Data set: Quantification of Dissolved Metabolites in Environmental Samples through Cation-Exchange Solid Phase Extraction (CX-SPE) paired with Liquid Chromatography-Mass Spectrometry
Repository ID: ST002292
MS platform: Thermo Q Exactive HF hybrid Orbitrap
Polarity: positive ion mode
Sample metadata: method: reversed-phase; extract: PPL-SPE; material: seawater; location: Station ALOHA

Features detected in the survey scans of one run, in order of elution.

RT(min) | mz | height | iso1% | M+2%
4.48 | 133.101 | 1.4e5 | - | -
4.48 | 232.191 | 1.2e5 | - | -
4.48 | 107.086 | 1.1e5 | - | -
4.48 | 280.176 | 9.4e4 | - | -
4.48 | 263.149 | 7.0e4 | - | -
4.48 | 301.191 | 3.1e5 | 25 | -
4.48 | 125.096 | 2.9e5 | - | -
4.48 | 169.122 | 1.2e5 | - | -
4.48 | 251.176 | 1.1e5 | - | -
4.49 | 105.034 | 2.1e5 | - | -
4.49 | 367.139 | 9.4e4 | - | -
4.49 | 199.988 | 4.0e5 | - | -
4.49 | 540.279 | 8.1e4 | - | -
4.49 | 313.249 | 7.7e4 | - | -
4.50 | 356.228 | 7.1e4 | - | -
4.50 | 167.070 | 6.4e4 | - | -
4.50 | 271.130 | 5.5e5 | 22 | -
4.50 | 587.259 | 7.6e4 | - | -
4.51 | 560.328 | 5.7e5 | 27 | -
4.51 | 541.263 | 4.6e5 | 24 | -
4.51 | 582.310 | 1.6e5 | - | -
4.51 | 605.386 | 9.1e4 | - | -
4.51 | 384.166 | 7.7e4 | - | -
4.51 | 138.995 | 6.4e4 | - | -
4.51 | 116.002 | 4.0e5 | - | -
4.51 | 416.192 | 6.6e4 | - | -
4.52 | 411.165 | 8.6e4 | - | -
4.52 | 355.139 | 7.6e4 | - | -
4.52 | 426.176 | 6.9e4 | - | -
4.52 | 327.144 | 6.6e4 | - | -
4.52 | 381.138 | 6.5e4 | - | -
4.53 | 397.150 | 9.4e4 | - | -
4.53 | 258.170 | 8.5e4 | - | -
4.53 | 213.112 | 8.0e4 | - | -
4.53 | 399.165 | 6.8e4 | - | -
4.53 | 237.110 | 6.6e4 | - | -
4.53 | 110.522 | 2.1e5 | - | -
4.53 | 260.186 | 1.5e5 | - | -
4.54 | 446.296 | 4.3e5 | 26 | -
4.54 | 190.144 | 9.6e4 | - | -
4.55 | 429.270 | 6.9e4 | - | -
4.55 | 439.219 | 6.9e4 | - | -
4.56 | 173.117 | 5.3e5 | 11 | -
4.56 | 218.175 | 2.1e5 | - | -
4.56 | 394.161 | 1.8e5 | - | -
4.56 | 252.091 | 1.7e5 | - | -
4.56 | 167.576 | 1.5e5 | - | -
4.56 | 249.160 | 9.7e4 | - | -
4.56 | 451.252 | 8.3e4 | - | -
4.56 | 147.062 | 3.1e5 | - | -
4.56 | 441.187 | 1.9e5 | - | -
4.56 | 464.263 | 1.6e5 | - | -
4.56 | 651.392 | 7.2e4 | - | -
4.56 | 531.313 | 6.3e4 | - | -
4.57 | 622.401 | 4.0e5 | 29 | -
4.57 | 419.205 | 1.7e5 | - | -
4.57 | 137.096 | 1.4e5 | - | -
4.57 | 311.157 | 1.1e5 | - | -
4.57 | 308.149 | 4.0e5 | 29 | -
4.57 | 517.286 | 3.6e5 | 26 | -
4.57 | 368.171 | 6.7e4 | - | -
4.58 | 539.268 | 2.9e5 | 26 | -
4.58 | 562.344 | 2.5e5 | 30 | -
4.58 | 278.120 | 9.2e4 | - | -
4.58 | 188.564 | 3.7e5 | - | -
4.59 | 149.060 | 2.9e5 | - | -
4.59 | 182.191 | 1.2e5 | - | -
4.60 | 460.276 | 2.2e5 | 20 | -
4.60 | 404.222 | 1.7e5 | - | -
4.60 | 654.391 | 1.2e5 | - | -
4.60 | 695.418 | 7.8e4 | - | -
4.62 | 668.407 | 1.7e5 | 36 | -
4.62 | 413.238 | 7.4e4 | - | -
4.62 | 430.265 | 5.2e5 | 18 | -
4.62 | 385.318 | 2.8e5 | 21 | -
4.62 | 348.212 | 1.3e5 | 36 | -
4.62 | 339.699 | 7.4e4 | - | -
4.63 | 225.148 | 7.5e4 | - | -
4.63 | 435.221 | 1.3e5 | - | -
4.63 | 362.242 | 1.1e5 | - | -
4.63 | 288.181 | 6.9e4 | - | -
4.64 | 608.350 | 1.7e5 | 32 | -
4.65 | 139.112 | 4.3e5 | 10 | -
4.65 | 450.211 | 1.6e5 | - | -
4.65 | 121.101 | 1.1e5 | - | -
4.65 | 159.578 | 7.4e4 | - | -
4.65 | 157.122 | 3.9e5 | - | -
4.65 | 548.292 | 8.5e4 | - | -
4.65 | 339.144 | 8.4e4 | - | -
4.65 | 591.371 | 6.5e4 | - | -
4.66 | 510.268 | 3.0e5 | - | -
4.66 | 512.265 | 1.1e5 | - | -
4.68 | 246.207 | 7.9e4 | - | -
4.68 | 504.302 | 2.7e5 | 29 | -
4.70 | 444.244 | 8.5e4 | - | -
4.70 | 242.175 | 3.1e5 | 16 | -
4.71 | 293.150 | 7.2e4 | - | -
4.71 | 179.107 | 1.2e5 | - | -
4.73 | 313.183 | 1.2e5 | - | -
4.73 | 309.179 | 1.3e5 | - | -
4.73 | 269.186 | 7.0e4 | - | -
4.74 | 147.062 | 4.3e5 | - | -
4.74 | 252.091 | 2.5e5 | - | -
4.74 | 218.175 | 2.3e5 | - | -
4.74 | 190.144 | 2.1e5 | - | -
4.74 | 137.096 | 2.0e5 | - | -
4.74 | 332.255 | 1.7e5 | - | -
4.74 | 167.576 | 1.5e5 | - | -
4.74 | 138.057 | 7.6e4 | - | -
4.74 | 158.570 | 7.4e4 | - | -
4.74 | 268.063 | 6.4e4 | - | -
4.75 | 127.112 | 7.6e4 | - | -
4.75 | 510.268 | 4.8e5 | 22 | 31
4.75 | 204.196 | 2.8e5 | - | -
4.75 | 515.223 | 1.0e5 | - | -
4.75 | 493.242 | 7.6e4 | - | -
4.76 | 302.681 | 7.1e4 | - | -
4.77 | 621.381 | 4.8e5 | 27 | -
4.77 | 604.354 | 2.4e5 | 32 | -
4.77 | 626.336 | 1.0e5 | - | -
4.77 | 589.354 | 6.9e4 | - | -
4.78 | 222.538 | 8.8e4 | - | -
4.78 | 188.563 | 4.1e5 | - | -
4.78 | 193.079 | 8.9e4 | - | -
4.78 | 356.171 | 7.2e4 | - | -
4.78 | 174.995 | 7.0e4 | - | -
4.79 | 293.143 | 5.1e5 | 30 | -
4.79 | 585.289 | 3.5e5 | 21 | -
4.79 | 124.041 | 1.3e5 | - | -
4.79 | 353.160 | 1.1e5 | - | -
4.79 | 398.218 | 6.5e4 | - | -
4.79 | 106.066 | 3.2e5 | - | -
4.79 | 111.541 | 2.3e5 | - | -
4.79 | 309.133 | 6.7e4 | - | -
4.80 | 199.125 | 1.5e5 | - | -
4.80 | 351.144 | 1.0e5 | - | -
4.80 | 294.134 | 6.8e4 | - | -
4.80 | 213.112 | 6.4e4 | - | -
4.80 | 139.112 | 3.5e5 | - | -
4.80 | 480.258 | 2.5e5 | - | -
4.80 | 363.264 | 2.4e5 | 22 | -
4.80 | 137.988 | 1.8e5 | - | -
4.80 | 296.152 | 1.6e5 | 46 | -
4.80 | 297.134 | 1.1e5 | - | -
4.80 | 369.155 | 9.4e4 | - | -
4.80 | 666.428 | 9.2e4 | 44 | -
4.80 | 354.191 | 7.4e4 | - | -
4.80 | 444.187 | 7.0e4 | - | -
4.80 | 347.149 | 6.4e4 | - | -
4.81 | 311.188 | 3.5e5 | 29 | -
4.81 | 246.170 | 3.5e5 | 14 | -
4.81 | 157.122 | 2.9e5 | - | -
4.81 | 319.702 | 2.9e5 | 35 | -
4.81 | 328.215 | 2.8e5 | 25 | -
4.81 | 330.162 | 2.7e5 | 35 | -
4.81 | 621.369 | 2.5e5 | 28 | -
4.81 | 330.693 | 1.8e5 | 29 | -
4.81 | 333.170 | 1.2e5 | 30 | -
4.81 | 161.060 | 1.2e5 | - | -
4.81 | 121.101 | 1.0e5 | - | -
4.81 | 482.254 | 9.1e4 | - | -
4.81 | 201.112 | 4.4e5 | - | -
4.81 | 643.352 | 2.0e5 | 36 | -
4.81 | 218.139 | 1.1e5 | - | -
4.81 | 322.180 | 9.6e4 | - | -
4.81 | 584.305 | 7.8e4 | - | -
4.82 | 223.094 | 1.7e5 | - | -
4.82 | 119.086 | 1.4e5 | - | -
4.83 | 370.226 | 1.0e5 | - | -
4.83 | 361.712 | 6.5e4 | - | -
4.83 | 365.234 | 7.0e4 | - | -
4.84 | 150.091 | 7.1e4 | - | -
4.84 | 153.127 | 9.5e4 | - | -
4.84 | 135.117 | 8.4e4 | - | -
4.85 | 379.139 | 8.6e4 | - | -
4.85 | 439.160 | 7.3e4 | - | -
4.85 | 606.370 | 1.0e5 | - | -
4.85 | 300.133 | 1.0e5 | - | -
4.86 | 561.313 | 1.8e5 | 31 | -
4.86 | 134.090 | 3.9e5 | - | -
4.86 | 110.522 | 2.4e5 | - | -
4.86 | 490.323 | 1.9e5 | 28 | -
4.86 | 583.294 | 1.6e5 | - | -
4.87 | 182.118 | 1.1e5 | - | -
4.88 | 652.376 | 9.2e4 | - | -
4.89 | 340.260 | 3.1e5 | 23 | -
4.89 | 385.318 | 8.1e4 | - | -
4.89 | 386.181 | 7.4e4 | - | -
4.89 | 160.563 | 7.0e4 | - | -
4.89 | 141.091 | 6.4e4 | - | -
4.90 | 220.589 | 1.1e5 | - | -
4.90 | 266.061 | 7.2e4 | - | -
4.90 | 306.081 | 4.9e5 | 14 | -
4.90 | 139.547 | 2.3e5 | - | -
4.90 | 296.052 | 1.4e5 | - | -
4.90 | 163.579 | 1.2e5 | - | -
4.90 | 200.076 | 1.2e5 | - | -
4.90 | 398.181 | 9.1e4 | - | -
4.90 | 130.541 | 8.7e4 | - | -
4.91 | 265.055 | 5.4e5 | 9 | -
4.91 | 160.060 | 4.5e5 | 15 | -
4.91 | 122.089 | 3.2e5 | - | -
4.91 | 237.083 | 2.7e5 | 18 | -
4.91 | 301.102 | 2.0e5 | - | -
4.91 | 148.552 | 1.3e5 | - | -
4.91 | 440.171 | 1.1e5 | - | -
4.91 | 152.071 | 9.3e4 | - | -
4.91 | 409.150 | 9.3e4 | - | -
4.91 | 441.176 | 8.6e4 | - | -
4.91 | 137.112 | 8.1e4 | - | -
4.91 | 399.144 | 7.4e4 | - | -
4.91 | 230.118 | 7.3e4 | - | -
4.91 | 292.092 | 7.2e4 | - | -
4.91 | 151.092 | 5.2e5 | 14 | -
4.91 | 151.556 | 3.1e5 | 18 | -
4.91 | 172.070 | 1.9e5 | - | -
4.91 | 172.153 | 1.4e5 | - | -
4.91 | 143.066 | 1.1e5 | - | -
4.91 | 400.197 | 7.5e4 | - | -
4.91 | 226.160 | 6.6e4 | - | -
4.91 | 342.129 | 6.5e4 | - | -
4.92 | 150.552 | 1.7e5 | - | -
4.92 | 132.078 | 1.0e5 | - | -
4.93 | 417.308 | 2.6e5 | 20 | -
4.93 | 394.232 | 1.5e5 | - | -
4.93 | 150.085 | 8.7e4 | - | -
4.93 | 504.302 | 1.1e5 | - | -
4.94 | 127.112 | 3.8e5 | - | -
4.94 | 155.107 | 3.3e5 | 9 | -
4.94 | 167.576 | 8.8e4 | - | -
4.94 | 173.117 | 6.7e4 | - | -
4.94 | 419.182 | 6.5e4 | - | -
4.94 | 485.213 | 3.3e5 | 22 | 34
4.94 | 463.231 | 2.6e5 | 15 | 32
4.94 | 508.289 | 2.3e5 | 24 | 27
4.94 | 147.062 | 6.5e4 | - | -
4.96 | 188.564 | 4.1e5 | - | -
4.96 | 548.328 | 2.1e5 | 28 | -
4.97 | 474.292 | 4.0e5 | 19 | -
4.97 | 333.207 | 1.4e5 | - | -
4.98 | 665.408 | 1.2e5 | 44 | -
4.98 | 479.247 | 9.0e4 | - | -
4.98 | 324.694 | 8.4e4 | - | -
5.00 | 222.540 | 6.5e4 | - | -
5.01 | 363.144 | 6.7e4 | - | -
5.01 | 296.183 | 5.1e5 | 20 | -
5.01 | 350.228 | 4.5e5 | 34 | -
5.01 | 304.696 | 4.0e5 | 32 | -
5.01 | 341.715 | 3.2e5 | 29 | -
5.01 | 682.423 | 3.0e5 | 27 | -
5.01 | 315.157 | 2.3e5 | 33 | -
5.01 | 333.202 | 1.9e5 | 28 | -
5.01 | 307.174 | 1.8e5 | 25 | -
5.01 | 352.175 | 8.8e4 | - | -
5.01 | 138.091 | 6.3e4 | - | -
5.02 | 313.210 | 3.6e5 | 30 | -
5.02 | 164.067 | 3.6e5 | - | -
5.02 | 636.417 | 3.5e5 | 31 | -
5.02 | 315.688 | 2.8e5 | 26 | -
5.02 | 352.706 | 8.1e4 | 43 | -
5.02 | 318.165 | 1.9e5 | - | -
5.02 | 629.315 | 9.7e4 | - | -
5.04 | 461.086 | 2.0e5 | - | -
5.04 | 198.149 | 1.6e5 | - | -
5.04 | 494.237 | 1.3e5 | - | -
5.05 | 370.186 | 7.5e4 | - | -
5.05 | 554.295 | 4.7e5 | 26 | 31
5.05 | 326.254 | 3.4e5 | 18 | -
5.05 | 559.250 | 8.5e4 | - | -
5.05 | 261.160 | 8.2e4 | - | -
5.05 | 283.154 | 7.4e4 | - | -
5.05 | 488.271 | 6.6e4 | - | -
5.06 | 216.095 | 1.9e5 | - | -
5.06 | 247.144 | 9.6e4 | - | -
5.07 | 110.522 | 2.4e5 | - | -
5.07 | 354.285 | 2.0e5 | 24 | -
5.09 | 622.365 | 4.8e5 | 30 | -
5.09 | 332.213 | 1.0e5 | - | -
5.09 | 605.339 | 6.4e4 | - | -
5.10 | 423.165 | 8.1e4 | - | -
5.10 | 245.139 | 1.9e5 | - | -
5.10 | 438.205 | 7.1e4 | - | -
5.11 | 227.128 | 9.2e4 | - | -
5.11 | 524.284 | 2.7e5 | - | -
5.12 | 189.112 | 2.7e5 | - | -
5.12 | 268.086 | 2.4e5 | - | -
5.12 | 443.075 | 9.8e4 | - | -
5.12 | 526.281 | 7.7e4 | - | -
5.12 | 284.058 | 7.3e4 | - | -
5.12 | 377.160 | 7.1e4 | - | -
5.12 | 155.060 | 4.4e5 | 16 | -
5.12 | 221.060 | 2.5e5 | - | -
5.12 | 175.573 | 2.3e5 | 17 | -
5.12 | 419.182 | 1.8e5 | 26 | -
5.12 | 211.094 | 9.0e4 | - | -
5.12 | 534.349 | 7.9e4 | - | -
5.12 | 529.240 | 6.9e4 | - | -
5.12 | 288.160 | 6.5e4 | - | -
5.13 | 171.102 | 2.6e5 | - | -
5.13 | 125.096 | 1.7e5 | - | -
5.13 | 309.112 | 1.6e5 | - | -
5.13 | 137.060 | 7.2e4 | - | -
5.15 | 144.138 | 1.8e5 | - | -
5.16 | 210.205 | 1.4e5 | - | -
5.17 | 199.133 | 7.2e4 | - | -
5.17 | 235.144 | 6.9e4 | - | -
5.18 | 181.122 | 1.4e5 | - | -
5.18 | 244.191 | 8.8e4 | - | -
5.18 | 218.211 | 8.6e4 | - | -
5.19 | 372.242 | 9.2e4 | - | -
5.20 | 592.355 | 9.5e4 | - | -
5.21 | 652.412 | 4.9e5 | 33 | -
5.21 | 326.710 | 3.4e5 | 37 | -
5.21 | 318.196 | 1.9e5 | 35 | -
5.21 | 635.386 | 7.2e4 | - | -
5.21 | 335.223 | 5.3e5 | 29 | -
5.21 | 657.368 | 1.2e5 | 23 | -
5.21 | 337.701 | 9.5e4 | - | -
5.21 | 147.044 | 7.3e4 | - | -
5.22 | 440.220 | 7.4e4 | - | -
5.23 | 274.201 | 6.9e4 | - | -
5.24 | 552.315 | 1.5e5 | 29 | 33
5.24 | 161.096 | 1.3e5 | - | -
5.24 | 188.564 | 4.4e5 | - | -
5.24 | 518.318 | 3.8e5 | 23 | -
5.24 | 507.257 | 2.5e5 | 19 | 34
5.25 | 529.239 | 3.1e5 | 27 | 33
5.25 | 441.096 | 1.3e5 | - | -
5.25 | 179.107 | 1.0e5 | - | -
5.25 | 523.273 | 9.1e4 | - | -
5.26 | 235.144 | 7.9e4 | - | -
5.27 | 467.323 | 8.0e4 | - | -
5.28 | 381.155 | 1.2e5 | - | -
5.28 | 382.223 | 6.3e4 | - | -
5.29 | 598.321 | 2.5e5 | 28 | 32
5.29 | 184.133 | 1.2e5 | - | -
5.30 | 202.144 | 9.1e4 | - | -
5.30 | 666.391 | 6.5e4 | - | -
5.30 | 124.041 | 1.3e5 | - | -
5.30 | 365.160 | 1.1e5 | - | -
5.30 | 432.260 | 7.2e4 | - | -
5.30 | 244.016 | 6.6e4 | - | -
5.30 | 316.155 | 6.5e4 | - | -
5.31 | 188.563 | 4.3e5 | - | -
5.31 | 382.186 | 6.8e4 | - | -
5.31 | 156.060 | 3.3e5 | - | -
5.31 | 139.112 | 1.0e5 | - | -
5.31 | 287.233 | 9.5e4 | - | -
5.31 | 323.149 | 7.2e4 | - | -
5.31 | 244.134 | 6.5e4 | - | -
5.32 | 176.573 | 9.2e4 | - | -
5.32 | 157.122 | 6.6e4 | - | -
5.32 | 437.181 | 6.3e4 | - | -
5.33 | 211.097 | 3.1e5 | - | -
5.33 | 256.154 | 1.7e5 | - | -
5.33 | 149.079 | 1.2e5 | - | -
5.33 | 441.096 | 1.2e5 | - | -
5.33 | 538.263 | 1.1e5 | - | -
5.33 | 274.201 | 7.0e4 | - | -
5.34 | 105.034 | 1.2e5 | - | -
5.34 | 212.144 | 8.4e4 | - | -
5.35 | 188.563 | 4.0e5 | - | -
5.36 | 384.202 | 7.1e4 | - | -
5.37 | 568.310 | 1.4e5 | - | -
5.37 | 152.098 | 1.3e5 | - | -
5.37 | 216.159 | 1.7e5 | - | -
5.37 | 393.155 | 8.6e4 | - | -
5.37 | 198.149 | 7.0e4 | - | -
5.38 | 310.129 | 1.6e5 | - | -
5.38 | 357.236 | 8.2e4 | - | -
5.38 | 123.097 | 1.5e5 | - | -
5.38 | 228.160 | 8.2e4 | - | -
5.39 | 211.133 | 9.2e4 | - | -
5.40 | 463.230 | 7.8e4 | - | -
5.41 | 349.212 | 6.5e4 | - | -
5.42 | 180.175 | 2.2e5 | - | -
5.42 | 191.164 | 2.3e5 | - | -
5.42 | 123.117 | 2.2e5 | - | -
5.42 | 163.148 | 8.8e4 | - | -
5.43 | 188.563 | 4.4e5 | - | -
5.43 | 213.146 | 1.5e5 | - | -
5.43 | 236.222 | 1.1e5 | - | -
5.43 | 215.128 | 6.8e4 | - | -
5.43 | 260.186 | 1.1e5 | - | -
5.43 | 355.223 | 9.9e4 | - | -
5.44 | 395.216 | 5.0e5 | 19 | -
5.44 | 206.094 | 2.0e5 | - | -
5.44 | 226.607 | 8.4e4 | - | -
5.44 | 411.180 | 7.6e4 | - | -
5.45 | 321.170 | 7.1e4 | - | -
5.46 | 396.202 | 6.4e4 | - | -
5.47 | 188.563 | 4.1e5 | - | -
5.47 | 562.344 | 1.4e5 | 25 | -
5.47 | 551.284 | 1.0e5 | 40 | -
5.47 | 294.134 | 9.0e4 | - | -
5.47 | 642.347 | 8.1e4 | - | -
5.48 | 573.266 | 2.2e5 | 32 | 30
5.48 | 596.341 | 1.0e5 | - | -
5.49 | 248.222 | 1.4e5 | - | -
5.50 | 228.138 | 1.1e5 | - | -
